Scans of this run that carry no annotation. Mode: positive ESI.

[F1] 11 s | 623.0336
329.9574 92
331.9554 90
393.9675 107
413.9756 174
415.9688 106
455.9839 205
457.9818 79
475.9935 179
477.9887 390
478.9802 105
540.0059 999
541.0078 142
558.0131 392
623.0305 991

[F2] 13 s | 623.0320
269.9428 74
289.9399 101
331.9557 66
351.9600 135
393.9704 203
413.9796 106
415.9747 93
455.9962 149
475.9925 372
477.9890 194
540.0052 850
541.0101 64
558.0170 238
623.0313 999

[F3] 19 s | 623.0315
287.9473 78
291.9367 54
331.9521 96
351.9557 85
393.9665 182
413.9754 119
415.9704 79
455.9828 175
475.9934 188
477.9888 293
540.0070 827
541.0084 173
558.0130 263
623.0315 999

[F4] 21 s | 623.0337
289.9433 107
329.9668 52
331.9513 68
393.9688 142
395.9668 58
413.9773 95
415.9732 81
455.9892 139
475.9915 199
477.9885 242
540.0067 687
541.0120 91
558.0183 187
623.0310 999

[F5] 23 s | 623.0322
287.9449 63
289.9388 80
351.9516 91
391.9751 58
393.9661 187
413.9744 129
415.9719 153
416.9501 58
455.9883 114
475.9949 154
477.9898 319
540.0033 921
558.0148 291
623.0326 999

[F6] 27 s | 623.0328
287.9433 59
311.9489 54
331.9492 69
393.9720 154
413.9773 92
415.9762 124
455.9847 122
475.9916 86
477.9866 350
540.0062 873
541.0048 59
558.0132 196
559.0116 52
623.0345 999

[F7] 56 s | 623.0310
287.9450 62
289.9449 64
351.9564 54
373.9643 60
393.9719 183
413.9760 116
415.9740 108
455.9874 142
457.9785 57
475.9934 177
477.9917 307
540.0055 849
558.0137 283
623.0321 999

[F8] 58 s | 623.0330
125.9897 62
393.9702 204
411.9752 56
413.9749 83
415.9697 153
455.9798 126
457.9851 86
475.9926 203
477.9876 253
478.9891 109
540.0047 911
541.0048 100
558.0171 222
623.0322 999

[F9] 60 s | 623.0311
331.9528 85
353.9622 57
354.9521 66
393.9687 238
413.9785 103
415.9670 60
455.9855 152
457.9749 69
475.9906 153
477.9843 255
540.0062 804
541.0124 99
558.0185 314
623.0316 999

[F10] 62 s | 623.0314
329.9611 74
331.9621 53
333.9461 58
351.9600 70
393.9688 116
413.9768 96
415.9731 134
455.9820 66
475.9918 126
477.9905 192
540.0049 871
541.0108 107
558.0160 246
623.0333 999

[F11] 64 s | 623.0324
269.9315 58
289.9395 68
331.9502 67
393.9717 92
413.9733 133
415.9788 66
455.9767 69
457.9784 63
475.9900 209
477.9870 262
540.0042 896
541.0034 87
558.0196 208
623.0338 999

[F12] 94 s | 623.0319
289.9467 69
290.9276 59
331.9484 52
393.9672 76
413.9750 78
415.9698 127
455.9864 150
457.9857 48
475.9914 170
477.9870 243
478.9687 50
540.0059 858
558.0176 278
623.0328 999

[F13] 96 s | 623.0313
269.9336 63
289.9428 99
290.9265 52
291.9383 59
393.9677 133
413.9748 130
415.9688 137
455.9849 119
475.9960 218
477.9856 331
540.0065 823
541.0054 64
558.0114 230
623.0329 999

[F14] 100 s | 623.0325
290.9281 74
331.9530 129
333.9442 66
351.9624 92
393.9695 205
413.9828 169
415.9704 71
455.9820 119
475.9975 176
477.9919 304
540.0072 833
541.0081 149
558.0118 235
623.0318 999

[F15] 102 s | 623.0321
267.9386 46
331.9504 74
393.9680 190
394.9761 41
413.9766 132
415.9691 99
455.9900 43
457.9839 44
475.9950 186
477.9884 287
540.0052 838
541.0119 127
558.0151 283
623.0328 999

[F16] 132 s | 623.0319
125.9901 62
291.9437 54
331.9541 166
351.9563 71
393.9688 164
413.9792 102
415.9710 191
455.9842 121
475.9942 217
477.9893 302
540.0051 915
541.0067 70
558.0184 289
623.0314 999

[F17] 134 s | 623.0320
290.9281 70
331.9509 179
352.9435 62
393.9698 146
394.9675 57
413.9747 103
415.9704 180
455.9887 217
475.9942 148
477.9882 386
540.0045 832
541.0087 108
558.0162 268
623.0321 999

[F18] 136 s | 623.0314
331.9540 58
351.9612 67
352.9453 45
393.9749 99
413.9748 106
415.9713 55
455.9849 88
457.9791 53
475.9924 204
477.9937 250
540.0034 738
541.0154 63
558.0187 298
623.0316 999

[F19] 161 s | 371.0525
209.0752 57
223.0924 54
249.0202 58
260.0245 51
303.0468 99
305.0423 62
317.0402 65
371.0519 999

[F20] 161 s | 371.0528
123.0797 72
126.1165 53
131.0658 58
177.0896 64
180.0386 83
183.0594 60
241.0527 73
249.0087 97
259.0176 64
271.0655 106
271.1088 67
315.0407 60
317.0460 54
371.0527 999

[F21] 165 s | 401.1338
245.0501 28
253.0947 25
272.0679 53
273.0489 136
281.0898 25
299.0941 26
327.0948 25
344.1220 229
345.1079 999
346.1113 189
347.1098 25
401.1349 88

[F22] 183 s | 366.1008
163.0713 444
177.0851 285
202.0475 331
216.0746 129
220.0403 163
222.0216 338
224.0352 147
248.0358 170
250.0489 118
276.0673 111
294.0424 999
295.0457 115
309.0743 160
309.1287 106

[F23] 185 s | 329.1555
123.0396 86
123.0800 68
166.0641 77
183.0625 58
209.0712 74
217.0502 71
227.0801 277
255.0766 999
255.1190 55
256.0787 203
257.0953 68
281.1292 51
309.1205 55
327.1342 240

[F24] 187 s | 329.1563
123.0402 47
149.0580 50
183.0613 62
184.0870 36
228.0763 136
229.0791 59
255.0690 57
256.0703 999
257.0750 230
258.0757 56
292.1048 114
295.0971 37
310.1168 159
311.1202 60

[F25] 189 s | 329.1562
165.0644 999
166.0695 131
169.0847 80
193.0531 77
197.0751 96
208.0302 77
231.9901 79
256.0716 103
257.0707 75
261.9887 343
278.9932 322
279.0499 172
294.0735 322
312.0855 146

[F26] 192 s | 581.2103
197.0744 27
208.0611 31
230.0410 591
231.0412 50
291.1197 29
295.1159 31
295.1360 36
299.1450 29
302.0992 999
303.1004 174
305.0936 33
309.1267 31
320.1085 33
337.1573 38

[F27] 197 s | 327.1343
200.0681 30
227.0799 148
228.0655 58
241.0594 36
255.0748 999
256.0797 204
257.0845 44
291.1144 29
309.1219 47
327.1338 158

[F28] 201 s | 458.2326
237.1068 73
245.0776 83
283.0616 87
284.0637 47
309.0753 113
337.0700 75
363.1216 134
364.1240 96
381.1331 202
382.1386 103
392.1214 62
409.1263 85
410.1346 46
458.2323 999

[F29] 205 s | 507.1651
206.1212 74
268.1303 55
389.1041 56
417.0938 78
434.1686 61
435.1112 103
435.2274 999
439.1365 252
451.1479 153
452.2615 80
477.2470 91
493.1791 135
495.2474 498
507.1698 126

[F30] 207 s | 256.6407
173.1185 67
174.1255 70
181.0801 105
188.0330 65
190.0852 999
192.1364 119
199.0912 366
204.1361 73
208.0960 89
211.0905 105
218.1165 119
220.0961 259
229.1017 127
248.1278 61

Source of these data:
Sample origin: Pseudogymnoascus pannorum
Instrument: impact HD
Preparation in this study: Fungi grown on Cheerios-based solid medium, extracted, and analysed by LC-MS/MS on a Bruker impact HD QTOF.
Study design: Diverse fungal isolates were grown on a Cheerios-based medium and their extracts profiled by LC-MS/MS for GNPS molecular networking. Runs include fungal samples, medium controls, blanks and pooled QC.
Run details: material: fungal culture extract; medium: Cheerios-based medium
Data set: Metabolomic fungi samples grown on a Cheerios-based medium UPDATED
